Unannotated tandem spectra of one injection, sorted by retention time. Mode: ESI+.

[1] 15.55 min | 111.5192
63.918=2.8
79.000=4.4
88.005=100.0
89.002=37.0
97.010=88.2
98.008=31.1
98.952=3.1
100.012=11.7
106.015=6.5

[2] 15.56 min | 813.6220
56.050=1.1
60.082=9.1
71.074=4.6
86.097=43.4
87.100=1.5
98.985=3.9
104.107=3.5
125.000=27.5
184.073=100.0
185.077=3.6
186.078=1.2

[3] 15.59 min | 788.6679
56.050=1.0
60.082=9.2
71.074=4.4
86.097=40.1
87.100=4.0
98.985=3.5
104.107=2.9
125.000=25.6
126.003=1.0
184.073=100.0
185.077=9.4
186.078=3.2

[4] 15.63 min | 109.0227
65.994=1.0
67.055=1.7
70.942=2.4
74.998=4.1
77.002=11.0
77.999=2.6
84.003=1.0
86.007=100.0
87.005=37.1
95.012=15.3
96.010=3.3
98.014=7.6
109.023=3.2

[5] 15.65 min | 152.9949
70.942=15.3
70.958=17.1
79.997=11.5
88.005=28.3
89.002=100.0
97.010=16.1
98.008=75.5
100.015=25.0
101.012=13.0
111.020=17.0
111.969=18.4
112.018=74.9
117.960=22.3
135.970=12.2

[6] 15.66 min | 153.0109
70.942=18.6
70.958=18.6
88.005=23.3
89.002=100.0
97.010=18.2
98.008=74.8
100.015=28.3
101.012=15.1
111.020=13.2
111.969=23.9
112.018=75.6
117.960=20.6
129.979=14.1
135.970=13.2

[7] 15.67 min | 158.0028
55.935=9.8
72.938=2.9
78.998=15.1
86.097=2.9
97.008=43.6
106.992=30.3
112.112=9.0
120.024=6.3
125.003=100.0
128.951=5.2
130.008=7.0
146.961=5.2
148.018=16.5
158.003=2.7

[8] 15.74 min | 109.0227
65.993=1.1
67.055=3.0
70.942=2.6
74.998=3.0
77.002=8.5
77.999=2.8
86.007=100.0
87.005=29.3
95.012=12.6
96.010=4.0
98.014=5.0
109.023=3.1

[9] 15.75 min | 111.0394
63.958=1.6
72.938=3.2
77.999=4.5
78.999=5.1
87.005=60.2
88.005=100.0
89.003=2.6
91.006=2.0
96.010=10.6
97.010=67.3
99.014=13.1
100.012=3.5
106.015=5.0
108.959=1.9

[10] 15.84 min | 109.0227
67.055=5.9
67.996=1.3
70.942=2.5
74.998=3.6
77.002=10.1
77.999=3.5
81.070=1.8
84.003=1.7
86.007=100.0
87.005=42.4
95.012=13.6
96.010=7.5
98.014=6.1
109.023=3.1

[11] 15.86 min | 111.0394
56.965=1.4
64.078=1.4
72.938=2.2
77.999=2.3
79.000=6.0
87.005=51.6
88.005=100.0
89.002=5.6
96.010=6.8
97.010=99.1
98.008=2.0
99.014=8.0
100.014=1.7
106.015=6.3

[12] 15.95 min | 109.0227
67.055=6.8
70.943=2.1
74.998=3.1
77.002=7.4
77.999=4.9
81.070=3.0
84.004=1.5
86.007=100.0
87.005=46.9
88.953=1.3
95.012=13.5
96.010=6.7
98.014=3.5
109.023=1.7

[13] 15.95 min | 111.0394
56.965=1.5
68.050=1.2
77.999=2.8
78.999=1.8
83.061=1.8
87.005=38.7
88.005=100.0
89.002=2.6
96.010=3.8
97.010=81.8
98.007=1.7
99.014=3.8
100.012=1.9
106.015=6.8

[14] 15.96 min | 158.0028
55.935=16.3
72.938=4.2
78.998=14.1
90.948=2.6
97.008=39.3
106.992=30.8
112.112=5.1
120.024=2.6
125.003=100.0
128.951=8.4
135.945=5.2
146.961=9.2
148.018=6.9
153.956=6.2

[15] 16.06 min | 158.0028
55.935=16.9
72.938=4.9
78.998=13.1
90.948=3.4
97.008=41.1
106.992=28.7
112.112=4.4
125.003=100.0
125.961=2.9
128.951=9.8
135.945=4.7
146.961=10.3
148.018=4.6
153.956=6.0

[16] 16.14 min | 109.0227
67.055=6.6
70.943=1.7
74.998=1.3
77.002=7.9
77.999=3.2
79.055=1.1
81.070=2.6
86.007=100.0
87.005=44.4
88.953=1.1
95.012=12.9
96.010=6.6
98.014=1.7

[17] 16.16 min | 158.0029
55.935=17.0
72.938=4.6
78.998=16.1
90.948=3.4
97.008=42.0
106.992=30.2
112.112=3.6
125.003=100.0
125.961=3.3
128.951=9.8
135.945=4.5
146.961=11.1
148.018=3.4
153.956=7.1

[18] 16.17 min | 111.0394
55.055=1.7
56.965=2.1
72.938=1.9
77.999=4.0
78.999=3.8
83.061=1.9
87.005=58.4
88.005=100.0
89.002=2.5
96.010=7.3
97.010=89.3
98.008=2.8
99.014=4.6
106.015=6.5

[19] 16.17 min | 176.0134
55.935=11.2
78.998=7.8
97.008=30.2
106.992=31.5
125.003=100.0
128.951=12.4
130.065=3.8
135.945=5.4
146.961=15.8
148.018=7.5
153.956=6.3
158.003=21.6
166.029=8.4
176.013=21.7

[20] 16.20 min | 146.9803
55.066=1.2
58.066=3.0
64.928=27.7
72.081=10.0
82.938=1.3
91.054=3.9
103.054=1.5
105.070=2.6
105.954=5.3
123.964=100.0
146.980=7.5

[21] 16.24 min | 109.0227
67.055=7.5
70.943=1.5
77.002=8.9
77.999=2.6
79.055=1.2
81.070=3.7
86.007=100.0
87.005=41.5
88.953=1.2
95.012=15.1
96.010=6.2

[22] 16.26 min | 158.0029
55.935=16.1
72.938=4.4
78.998=12.6
90.948=2.8
97.008=36.9
106.992=26.9
112.112=2.4
125.003=100.0
125.961=2.9
128.951=8.8
135.945=4.6
146.961=9.1
148.018=2.5
153.956=5.6

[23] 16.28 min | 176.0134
55.935=10.6
78.998=8.4
97.008=31.6
106.992=30.7
125.003=100.0
128.951=14.4
130.065=4.0
135.945=5.6
146.961=16.1
148.018=6.4
153.956=7.0
158.003=18.0
166.029=5.7
176.013=19.0

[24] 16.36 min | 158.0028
55.935=14.9
72.938=3.7
78.998=12.0
90.948=2.8
97.008=37.8
106.992=26.3
111.968=3.0
125.003=100.0
125.961=2.7
128.951=9.2
135.945=4.8
146.961=9.9
148.018=2.2
153.956=6.5

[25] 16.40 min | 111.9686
68.050=1.5
70.942=23.3
77.013=2.2
79.997=2.9
84.081=2.8
86.018=1.4
88.005=13.3
88.953=10.0
89.002=100.0
97.010=12.2
98.008=91.8
106.963=1.6
107.013=6.7
111.969=1.9

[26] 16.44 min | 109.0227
67.055=11.0
70.942=1.4
74.998=1.4
77.002=7.2
77.999=3.4
79.055=1.7
81.034=1.5
81.070=3.6
86.007=100.0
87.005=46.7
88.953=1.1
95.012=13.8
96.010=5.9

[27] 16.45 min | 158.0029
55.935=15.3
70.942=3.0
72.938=4.6
78.998=12.6
90.948=2.8
97.008=37.6
106.992=28.4
111.969=4.2
125.003=100.0
125.961=3.5
128.951=9.6
135.945=5.2
146.961=9.4
153.956=5.7

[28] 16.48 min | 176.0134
55.935=13.7
78.998=8.7
88.969=4.7
90.948=4.8
97.008=28.9
106.992=28.5
125.003=100.0
125.961=4.5
128.951=17.4
135.945=7.1
146.961=20.1
153.956=10.4
158.003=18.2
176.013=20.7

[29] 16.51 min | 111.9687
70.066=2.0
70.942=22.5
77.013=2.9
79.997=3.9
84.045=1.8
84.081=3.0
88.005=13.0
88.953=11.5
89.002=100.0
97.010=9.9
98.008=95.9
106.963=2.5
107.013=6.5
111.969=2.9

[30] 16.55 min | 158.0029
55.935=14.7
70.942=3.1
72.938=3.9
78.998=12.6
90.948=3.1
97.008=34.5
106.992=28.6
111.968=4.8
125.003=100.0
125.961=3.4
128.951=8.5
135.945=4.6
146.961=10.1
153.956=5.6

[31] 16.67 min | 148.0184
92.050=31.7
97.008=95.2
120.024=30.6
120.044=30.0
138.034=69.7
148.019=100.0

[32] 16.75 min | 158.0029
55.935=15.3
70.942=3.4
72.938=3.4
78.998=12.7
97.008=38.0
106.992=26.3
111.969=4.9
125.003=100.0
125.961=3.1
128.951=7.9
129.979=3.3
135.945=4.5
146.961=9.4
153.956=5.6

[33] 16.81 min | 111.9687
56.050=2.2
68.050=2.7
70.942=23.4
70.959=3.8
77.013=3.5
84.081=3.5
88.005=12.5
88.953=12.6
89.002=100.0
97.010=11.5
98.008=90.4
106.963=3.1
107.013=8.6
111.969=2.5

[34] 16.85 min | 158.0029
55.935=14.1
72.938=3.5
78.998=13.0
90.948=2.7
97.008=37.9
106.992=29.2
111.969=4.5
125.003=100.0
125.961=3.4
128.951=7.6
129.979=2.9
135.945=4.2
146.961=8.8
153.956=5.2

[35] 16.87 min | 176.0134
55.935=15.3
78.998=8.6
88.969=4.5
97.008=31.7
106.992=28.4
125.003=100.0
125.961=6.0
128.951=15.1
135.945=7.4
146.961=18.0
148.018=3.8
153.956=9.6
158.003=19.5
176.013=19.3

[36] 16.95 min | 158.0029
55.935=14.2
70.943=3.0
72.938=3.9
78.998=13.2
97.008=40.3
106.992=26.5
111.969=4.9
125.003=100.0
125.961=3.2
128.951=8.8
129.979=2.9
135.945=5.1
146.961=9.8
153.956=5.9

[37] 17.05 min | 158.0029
55.935=16.1
70.942=3.0
72.938=3.9
78.998=12.1
90.948=3.0
97.008=39.0
106.992=27.9
111.968=5.1
125.003=100.0
125.961=3.2
128.951=8.3
135.945=4.4
146.961=10.1
153.956=5.9

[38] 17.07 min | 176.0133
55.935=12.3
78.998=8.3
88.969=4.4
90.948=3.4
97.008=30.0
106.992=26.7
125.003=100.0
128.951=16.7
135.945=7.3
146.961=20.6
148.018=4.0
153.956=8.3
158.003=18.3
176.013=19.6

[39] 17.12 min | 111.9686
68.050=4.1
70.066=3.1
70.942=27.8
77.013=4.4
79.997=3.8
84.045=3.4
84.081=7.3
88.005=14.7
88.953=13.3
89.002=94.9
97.010=8.2
98.008=100.0
106.963=3.3
107.013=7.3

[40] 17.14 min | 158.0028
55.935=14.2
70.942=3.5
72.938=4.1
78.998=12.0
90.948=2.8
97.008=37.7
106.992=26.3
111.969=4.5
125.003=100.0
125.961=3.1
128.951=6.9
135.945=4.1
146.961=9.4
153.956=4.5

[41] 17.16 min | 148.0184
97.008=92.2
106.880=26.3
120.023=49.5
120.081=35.9
133.980=28.1
138.034=39.0
148.018=100.0

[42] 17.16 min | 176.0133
55.935=13.1
78.998=9.6
88.969=4.9
97.008=29.9
106.992=30.9
125.003=100.0
125.961=3.3
128.951=15.0
135.945=7.4
146.961=18.2
148.019=3.4
153.956=10.4
158.003=21.7
176.013=18.5

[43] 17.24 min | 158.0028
55.935=15.8
70.942=3.1
72.938=4.4
78.998=12.5
97.008=40.2
106.992=28.3
111.969=4.7
125.003=100.0
125.961=3.2
128.951=8.7
129.979=3.2
135.945=4.8
146.961=9.4
153.956=5.8

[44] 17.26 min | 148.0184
92.050=34.5
97.008=64.3
113.067=24.4
120.044=30.1
130.029=26.9
130.087=39.2
138.034=49.2
148.019=100.0

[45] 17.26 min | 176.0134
55.935=13.1
72.938=3.1
78.997=7.6
88.969=3.8
97.008=29.4
106.992=26.9
125.003=100.0
125.961=3.5
128.951=15.0
135.945=7.4
146.961=17.0
153.956=7.9
158.003=17.9
176.013=19.1

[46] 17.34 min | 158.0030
55.935=14.8
70.942=3.5
72.938=4.4
78.998=12.2
97.008=37.8
106.992=25.5
111.968=4.3
125.003=100.0
125.961=3.2
128.951=7.3
129.979=3.1
135.945=4.8
146.961=9.1
153.956=6.0

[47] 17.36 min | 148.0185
57.083=27.6
86.108=26.1
97.008=82.6
105.984=26.0
130.029=37.3
138.035=34.5
148.019=100.0

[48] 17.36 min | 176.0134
55.935=13.5
78.998=8.3
88.969=4.9
97.008=30.0
106.992=28.7
125.003=100.0
125.961=3.9
128.951=16.8
135.945=9.3
146.961=19.2
153.956=10.1
158.003=18.8
158.961=3.7
176.013=19.4

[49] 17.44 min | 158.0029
55.935=13.2
70.942=3.3
72.938=3.6
78.998=14.0
90.948=2.4
97.008=41.5
106.992=26.7
111.969=4.1
125.003=100.0
125.961=2.8
128.951=7.6
135.945=4.7
146.961=9.3
153.956=5.5

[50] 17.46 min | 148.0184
88.042=34.2
92.050=31.5
97.008=100.0
110.062=30.6
120.045=50.2
130.087=30.6
131.975=28.7
138.034=51.9
148.019=83.6

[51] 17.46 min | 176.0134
55.935=10.6
78.998=7.5
88.969=3.6
90.948=3.6
97.008=27.1
106.992=26.8
125.003=100.0
125.961=3.2
128.951=15.9
135.945=7.1
146.961=16.3
153.956=8.2
158.003=16.8
176.013=18.1

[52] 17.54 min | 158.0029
55.935=12.5
70.942=2.7
72.938=3.7
78.998=12.3
90.948=2.4
97.008=39.7
106.992=25.7
111.969=4.4
125.003=100.0
128.951=7.7
129.979=2.8
135.945=3.2
146.961=8.2
153.956=4.9

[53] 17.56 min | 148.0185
83.919=28.9
92.050=37.8
92.958=28.1
97.008=76.6
119.908=31.3
120.024=28.9
120.045=67.0
120.081=32.6
130.086=42.9
138.034=55.4
148.019=100.0

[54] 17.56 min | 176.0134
55.935=11.4
78.998=7.4
88.969=3.7
90.948=3.4
97.008=28.8
106.992=27.2
125.003=100.0
125.961=5.1
128.951=13.9
135.945=7.2
146.961=16.9
153.956=7.8
158.003=17.7
176.013=18.6

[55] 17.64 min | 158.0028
55.935=12.1
70.942=3.1
72.938=3.4
78.998=11.3
90.948=2.1
97.008=38.6
106.992=26.1
111.969=4.0
125.003=100.0
128.951=6.6
129.979=2.3
135.945=3.6
146.961=7.7
153.956=5.1

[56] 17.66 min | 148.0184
92.050=40.0
97.008=81.3
120.024=31.0
120.044=39.4
120.081=40.4
130.029=35.7
138.035=47.8
148.019=100.0

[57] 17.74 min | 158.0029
55.935=12.2
70.942=3.1
72.938=3.2
78.998=12.0
90.948=2.6
97.008=40.7
106.992=26.9
111.969=3.4
125.003=100.0
125.961=2.4
128.951=6.7
135.945=3.8
146.961=7.3
153.956=4.8

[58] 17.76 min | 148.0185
92.050=38.7
97.008=100.0
105.070=28.9
120.044=35.6
120.081=29.2
138.034=53.1
148.019=94.0

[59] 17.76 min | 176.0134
55.935=12.2
78.998=8.6
88.969=3.7
97.008=31.1
106.992=27.5
125.003=100.0
125.961=3.8
128.951=13.3
130.065=3.5
135.945=6.7
146.961=18.1
153.956=8.1
158.003=21.1
176.013=21.5

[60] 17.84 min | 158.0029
55.935=11.4
70.942=2.3
72.938=2.9
78.998=11.5
97.008=39.0
106.992=26.3
111.968=4.1
125.003=100.0
125.961=2.5
128.951=6.9
129.979=2.2
135.945=4.2
146.961=8.1
153.956=4.7

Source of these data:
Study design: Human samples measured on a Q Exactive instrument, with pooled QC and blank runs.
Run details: run type: pooled QC; method: Q Exactive
Project: data grenoble-08-06-2020-blabla
MassIVE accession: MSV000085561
